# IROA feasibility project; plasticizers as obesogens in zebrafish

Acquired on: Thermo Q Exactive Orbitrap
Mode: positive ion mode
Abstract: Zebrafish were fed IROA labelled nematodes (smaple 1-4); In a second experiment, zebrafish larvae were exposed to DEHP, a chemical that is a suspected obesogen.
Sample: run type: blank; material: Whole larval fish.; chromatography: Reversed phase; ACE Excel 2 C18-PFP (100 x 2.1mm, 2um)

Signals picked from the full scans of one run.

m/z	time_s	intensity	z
140.055	531	5.7e4	-
235.094	531	4.4e4	-
230.138	531	5.5e4	-
212.101	531	4.9e4	-
70.514	531	4.2e4	-
197.115	531	7.0e4	-
285.130	532	1.5e5	1
73.532	532	7.3e4	-
175.133	532	4.0e4	-
251.125	532	1.7e5	-
266.141	532	1.4e5	2
270.150	532	1.4e5	1
211.133	532	9.3e4	1
246.169	532	6.2e4	-
336.200	533	3.9e4	-
146.054	533	3.8e4	-
262.131	533	3.6e4	-
193.083	533	2.0e5	1
111.080	533	1.9e5	-
153.091	533	1.6e5	1
188.128	533	1.6e5	1
125.096	533	1.4e5	1
216.159	533	7.0e4	1
202.144	533	6.3e4	-
184.133	533	4.1e4	-
83.517	533	7.5e4	-
171.564	533	4.0e4	-
341.192	533	3.5e4	-
245.137	534	1.4e5	1
70.514	534	4.6e4	-
82.022	534	1.7e5	-
227.129	534	6.0e4	-
295.114	534	4.7e4	-
220.116	534	3.4e5	2
227.632	534	1.3e5	1
102.061	534	8.4e4	-
240.133	534	6.0e4	-
455.260	534	4.2e4	-
216.133	534	3.8e4	-
232.116	534	3.8e4	-
215.612	534	3.6e4	-
223.622	534	8.4e4	-
221.121	534	3.9e4	-
296.042	534	3.5e4	-
219.621	534	3.5e4	-
345.152	535	7.1e4	-
182.190	535	6.5e4	-
179.063	535	2.0e5	1
297.130	535	4.1e4	-
269.135	536	7.8e4	-
341.157	536	1.6e5	1
234.133	536	1.5e5	1
287.088	536	5.9e4	-
262.165	536	5.9e4	-
248.148	536	4.1e4	-
266.160	536	7.0e4	-
90.521	536	6.8e4	-
293.135	536	6.1e4	1
294.190	536	4.9e4	-
201.096	536	3.8e4	-
363.237	536	4.8e4	-
167.085	537	5.3e4	-
218.984	537	5.2e4	-
113.017	537	5.0e4	-
253.177	537	1.3e5	1
177.164	537	4.9e4	-
213.185	537	3.8e4	-
280.174	537	3.7e4	-
102.007	537	9.2e4	-
90.503	537	8.9e4	-
195.174	537	5.8e4	-
123.040	537	5.3e4	-
89.507	538	2.0e5	-
365.119	538	8.6e4	1
343.172	538	5.4e4	-
309.226	538	1.4e5	1
331.208	538	1.3e5	1
73.532	538	7.4e4	-
186.019	538	7.0e4	-
326.253	538	3.8e4	-
285.130	538	2.0e5	1
153.054	538	1.9e5	-
168.016	538	9.9e4	1
131.533	538	5.6e4	-
265.104	539	6.3e4	-
111.117	539	3.8e4	-
267.120	539	4.3e4	-
129.127	540	1.2e5	-
363.236	541	6.7e4	1
70.514	541	4.6e4	-
327.177	541	3.8e4	-
90.521	541	7.1e4	-
357.151	541	3.5e4	-
329.193	541	3.5e4	-
345.227	541	1.0e5	-
221.609	541	8.6e4	2
225.112	541	6.2e4	-
229.141	542	1.8e5	-
207.158	542	3.3e5	1
224.185	542	1.3e5	1
387.198	542	4.0e4	1
90.507	543	6.7e4	-
99.014	543	7.7e4	-
162.008	543	4.7e4	-
70.514	543	4.3e4	-
327.141	543	3.9e4	-
311.146	543	4.6e4	-
82.022	543	2.0e5	-
380.264	544	4.8e4	-
253.140	544	4.8e4	-
218.138	545	1.0e5	1
102.006	545	8.9e4	-
90.507	545	5.6e4	-
343.171	545	5.4e4	-
201.112	545	7.7e4	-
177.127	545	6.3e4	1
223.093	545	5.2e4	-
89.507	545	1.9e5	-
90.521	545	7.1e4	-
83.037	546	6.3e4	-
183.102	546	1.6e5	1
110.522	546	1.4e5	-
91.524	546	1.1e5	-
217.107	546	3.8e4	-
239.088	546	4.3e4	-
102.063	546	6.4e4	-
167.107	546	4.3e4	-
89.507	547	2.0e5	-
399.199	547	5.7e4	-
363.236	547	5.4e4	1
207.099	547	4.6e4	-
82.022	548	1.9e5	-
83.517	548	7.8e4	-
277.104	548	9.1e4	-
109.042	548	6.1e4	-
223.131	548	4.2e4	-
91.528	548	3.5e4	-
272.148	549	5.0e4	-
255.121	549	4.9e4	-
102.509	549	3.7e4	-
202.122	549	2.8e5	1
329.156	549	3.2e5	1
113.059	549	7.8e4	-
99.014	550	8.0e4	-
82.019	550	3.8e4	-
387.198	551	1.1e5	1
90.550	551	7.3e4	-
102.062	551	6.8e4	-
291.120	551	4.7e4	-
207.099	551	4.6e4	-
90.507	551	6.4e4	-
177.127	551	1.8e5	1
269.135	551	1.0e5	-
337.161	552	3.8e4	-
345.151	552	7.4e4	-
83.517	552	8.1e4	-
265.082	552	4.4e4	-
89.507	552	2.0e5	-
177.148	552	6.9e4	-
199.130	553	7.6e4	-
249.109	553	4.4e4	-
267.157	553	4.2e4	-
327.177	553	3.7e4	-
227.128	553	7.1e4	1
279.156	553	4.3e4	-
219.137	553	6.0e4	1
139.111	553	4.6e4	-
157.122	553	3.8e4	-
99.014	554	6.6e4	-
277.141	554	6.2e4	-
211.094	554	5.2e4	-
209.117	554	4.7e4	-
125.096	554	2.6e5	1
143.551	554	2.3e5	-
153.091	554	7.1e4	-
268.085	554	6.6e4	-
90.507	554	5.9e4	-
268.211	554	3.6e4	-
143.106	554	8.2e4	-
134.546	554	6.2e4	-
175.573	554	4.3e4	-
97.101	554	3.7e4	-
293.076	554	5.3e4	-
251.184	554	5.2e4	-
102.006	555	8.8e4	-
73.532	555	6.1e4	-
339.140	555	5.0e4	1
307.091	555	4.8e4	-
90.506	555	6.4e4	-
73.532	556	6.2e4	-
90.548	556	9.6e4	-
102.060	556	9.5e4	-
130.522	556	6.0e4	-
90.507	557	6.6e4	-
185.023	557	1.7e5	1
343.171	557	4.4e4	-
155.106	558	1.4e5	1
147.062	558	6.7e4	-
109.101	558	1.7e5	1
127.111	558	1.2e5	1
195.099	558	1.1e5	-
173.117	558	7.2e4	-
274.164	558	1.4e5	1
302.195	558	4.8e4	-
279.119	558	2.5e5	1
257.137	558	5.6e4	-
83.037	559	5.6e4	-
295.094	559	5.2e4	-
73.532	559	6.9e4	-
83.517	559	6.8e4	-
327.141	559	4.7e4	-
267.120	559	1.2e5	1
246.169	560	6.4e4	-
90.503	560	9.0e4	-
239.126	560	6.8e4	-
205.059	561	6.3e4	-
82.022	561	2.0e5	-
73.532	561	7.7e4	-
221.078	561	3.7e4	-
237.189	561	3.6e4	-
139.075	562	9.1e4	-
73.065	562	2.4e5	1
144.559	562	1.1e5	-
159.065	562	4.2e4	-
236.185	562	2.8e5	-
241.068	562	4.5e4	-
156.067	562	1.0e5	2
222.170	562	1.0e5	-
111.537	562	1.0e5	-
135.554	562	5.7e4	-
229.084	562	4.4e4	-
201.112	563	8.4e4	-
102.060	563	7.1e4	-
256.168	563	5.1e4	1
245.137	563	3.7e4	-
82.022	563	1.8e5	-
90.549	563	8.8e4	-
83.037	563	6.4e4	-
73.532	563	6.4e4	-
89.507	564	2.0e5	-
251.124	564	2.2e5	1
229.143	564	7.5e4	-
246.169	564	6.1e4	-
255.943	564	4.2e4	-
82.022	565	2.1e5	-
251.162	565	1.7e5	1
103.031	565	1.3e5	-
211.169	565	7.0e4	-
90.506	565	6.0e4	-
217.107	565	3.7e4	-
89.507	566	1.9e5	-
73.532	566	6.8e4	-
90.506	566	6.2e4	-
152.947	566	6.4e4	-
195.137	566	3.8e4	-
102.006	566	9.5e4	-
90.503	566	8.0e4	-
309.167	567	4.0e4	-
90.548	567	8.8e4	-
293.135	567	3.6e4	-
262.165	567	8.0e4	1
283.093	567	5.5e4	-
83.038	567	4.0e4	-
267.120	567	2.8e5	1
127.075	567	7.9e4	-
290.195	567	4.5e4	-
183.101	568	6.8e4	-
244.154	568	5.7e4	-
265.104	568	3.5e4	-
99.014	568	8.0e4	-
82.019	568	3.6e4	-
73.532	568	6.6e4	-
103.037	568	6.3e4	-
83.517	568	7.7e4	-
367.269	568	5.7e4	1
89.507	569	2.0e5	-
216.159	569	1.3e5	1
198.149	569	9.1e4	-
389.251	569	6.5e4	-
309.130	569	3.6e4	-
345.227	569	9.2e4	1
384.295	569	8.1e4	-
102.062	569	8.1e4	-
239.125	569	3.3e5	1
83.037	569	5.4e4	-
212.604	569	4.0e4	-
99.080	570	5.8e4	-
241.142	570	3.7e4	-
184.115	570	8.5e4	-
327.217	570	6.2e4	1
276.144	570	4.3e4	-
141.091	571	1.1e5	-
89.507	571	1.9e5	-
249.109	573	5.2e4	-
214.122	573	4.7e4	-
102.062	573	8.1e4	-
157.122	573	3.9e4	-
181.122	573	3.8e4	-
89.507	574	1.7e5	-
297.167	574	4.0e4	-
83.037	575	5.1e4	-
89.507	575	1.8e5	-
208.039	575	1.1e5	-
90.548	575	8.4e4	-
130.159	575	4.2e4	-
227.128	576	6.6e4	-
243.122	576	4.2e4	-
174.185	576	1.1e5	1
240.193	577	6.7e4	-
70.514	577	4.6e4	-
90.507	577	6.5e4	-
305.123	577	2.2e5	1
179.106	577	4.9e4	-
89.507	577	1.7e5	-
111.522	577	7.6e4	-
349.114	577	6.2e4	1
169.086	578	1.5e5	1
295.151	578	1.4e5	1
141.071	578	3.5e4	-
281.135	579	5.2e4	-
99.014	579	6.6e4	-
320.207	579	3.7e4	-
90.503	579	8.1e4	-
73.532	579	7.1e4	-
345.227	579	4.9e4	-
83.037	580	5.3e4	-
161.096	580	1.1e5	1
106.029	580	5.5e4	-
90.506	580	5.1e4	-
102.062	581	8.1e4	-
246.133	581	1.3e5	1
251.088	581	1.1e5	1
229.107	581	1.0e5	1
274.165	581	5.8e4	-
239.127	581	5.0e4	-
109.101	582	8.4e4	-
281.099	582	6.4e4	-
297.167	582	6.4e4	-
125.096	582	5.8e4	-
325.124	582	4.0e4	-
137.096	582	4.5e4	-
318.227	582	3.9e4	-
89.507	583	1.9e5	-
147.062	583	1.2e5	-
214.122	583	6.6e4	-
143.106	583	6.4e4	-
273.169	583	3.5e4	-
233.174	583	1.7e5	1
176.107	583	6.3e4	-
135.554	583	4.8e4	-
184.123	583	4.7e4	-
134.044	583	6.8e4	-
250.200	583	3.7e4	-
255.156	583	1.4e5	1
337.161	583	5.2e4	-
246.169	583	3.9e4	-
325.161	584	1.2e5	1
320.207	584	4.7e4	-
112.018	584	3.0e5	-
102.532	584	2.1e5	-
102.007	584	9.8e4	-
253.140	584	9.1e4	1
83.517	584	8.7e4	-
82.019	584	3.5e4	-
337.126	584	5.6e4	1
369.189	586	1.1e5	1
135.080	586	1.0e5	-
211.097	587	1.6e5	1
149.059	587	1.4e5	1
98.984	588	1.3e5	-
90.521	588	7.6e4	-
90.507	588	6.9e4	-
197.117	589	6.1e4	-
104.532	589	4.6e4	-
77.999	589	4.6e4	-
129.091	589	9.4e4	-
157.122	589	7.8e4	-
295.152	590	2.1e5	1
215.127	590	5.7e4	-
155.107	590	1.3e5	1
173.117	590	8.1e4	-
95.044	591	1.1e5	-
102.006	591	9.7e4	-
185.117	592	2.1e5	1
203.127	592	1.9e5	1
162.067	592	1.4e5	2
139.111	592	7.0e4	-
150.559	592	4.6e4	-
90.550	592	6.5e4	-
341.157	592	4.3e4	-
83.517	593	7.5e4	-
89.507	593	1.7e5	-
90.507	593	7.0e4	-
99.014	593	6.7e4	-
153.127	593	5.4e4	-
327.216	593	6.1e4	-
171.138	594	8.3e4	-
89.507	594	1.9e5	-
193.973	594	5.8e4	-
297.167	594	3.9e4	-
